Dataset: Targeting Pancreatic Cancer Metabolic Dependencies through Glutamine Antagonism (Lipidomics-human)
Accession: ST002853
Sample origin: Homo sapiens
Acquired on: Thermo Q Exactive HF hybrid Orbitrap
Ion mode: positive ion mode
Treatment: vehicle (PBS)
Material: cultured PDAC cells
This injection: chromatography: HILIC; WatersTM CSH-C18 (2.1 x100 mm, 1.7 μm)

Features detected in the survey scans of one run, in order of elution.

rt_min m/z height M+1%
24.83 136.0215 2.2e4 -
24.83 486.1917 2.0e4 -
24.85 121.4814 1.2e5 -
24.85 77.7736 9.6e4 -
24.85 121.5036 8.1e4 -
24.85 169.9802 5.4e4 -
24.85 121.5469 4.9e4 -
24.85 539.8451 4.7e4 -
24.85 466.8546 3.9e4 -
24.85 142.9669 3.4e4 -
24.85 817.7193 3.4e4 -
24.85 77.7281 3.2e4 -
24.85 720.7737 3.1e4 -
24.85 203.2762 2.9e4 -
24.85 795.7374 2.7e4 -
24.85 332.8519 2.4e4 -
24.85 121.5197 2.4e4 -
24.85 253.0592 1.9e4 -
24.87 508.8459 1.5e5 -
24.87 658.7733 1.5e5 -
24.87 242.9140 1.3e5 -
24.87 592.8275 1.2e5 -
24.87 526.8824 1.0e5 -
24.87 414.8495 8.4e4 -
24.87 466.8416 6.6e4 -
24.87 77.7847 6.0e4 -
24.87 698.7665 5.4e4 -
24.87 286.9279 5.4e4 -
24.87 248.9310 5.3e4 -
24.87 435.8543 5.1e4 -
24.87 711.7554 4.5e4 -
24.87 290.8840 4.5e4 -
24.87 348.8777 3.8e4 -
24.87 731.7507 3.8e4 -
24.87 261.1207 3.6e4 -
24.87 550.8369 3.6e4 -
24.87 378.8787 3.5e4 -
24.87 906.7754 3.5e4 -
24.87 665.8191 3.4e4 -
24.87 454.8416 3.3e4 -
24.87 694.8471 3.2e4 -
24.87 358.9178 3.1e4 -
24.87 121.5463 3.0e4 -
24.87 130.1419 3.0e4 -
24.87 749.8027 2.9e4 -
24.87 484.8949 2.9e4 -
24.87 132.9649 2.8e4 -
24.87 204.9129 2.7e4 -
24.87 804.7553 2.6e4 -
24.87 760.7920 2.6e4 -
24.87 121.4373 2.5e4 -
24.87 864.7839 2.4e4 -
24.87 463.8335 2.4e4 -
24.87 656.8013 2.3e4 -
24.87 398.8845 2.3e4 -
24.87 811.8015 2.2e4 -
24.87 173.0786 2.2e4 -
24.87 590.8553 2.1e4 -
24.89 212.9358 1.6e5 -
24.89 592.8018 1.5e5 -
24.89 548.8641 1.3e5 -
24.89 530.8277 1.1e5 -
24.89 632.8463 1.0e5 -
24.89 716.8285 8.5e4 -
24.89 256.0587 8.4e4 -
24.89 393.8632 7.8e4 -
24.89 77.7519 6.7e4 -
24.89 334.8645 6.6e4 -
24.89 486.0232 6.6e4 -
24.89 738.8102 6.1e4 -
24.89 128.6337 5.0e4 -
24.89 698.7915 4.9e4 -
24.89 546.7927 4.7e4 -
24.89 561.8275 4.2e4 -
24.89 128.6077 4.2e4 -
24.89 685.8277 4.1e4 -
24.89 601.8461 3.8e4 -
24.89 129.2748 3.7e4 -
24.89 129.3010 3.7e4 -
24.89 727.8192 3.7e4 -
24.89 186.9441 3.1e4 -
24.89 77.7625 3.0e4 -
24.89 758.8204 2.8e4 -
24.89 496.8189 2.8e4 -
24.89 954.6846 2.7e4 -
24.89 160.9164 2.7e4 -
24.89 121.5369 2.7e4 -
24.89 610.8644 2.7e4 -
24.89 486.1998 2.6e4 -
24.89 769.8109 2.5e4 -
24.89 782.7744 2.5e4 -
24.89 708.7474 2.3e4 -
24.89 485.8479 2.3e4 -
24.89 121.5083 2.3e4 -
24.89 121.5312 2.1e4 -
24.89 77.7559 2.0e4 -
24.89 93.4743 1.9e4 -
24.91 380.8996 1.4e5 -
24.91 234.8519 1.1e5 -
24.91 121.5285 1.1e5 -
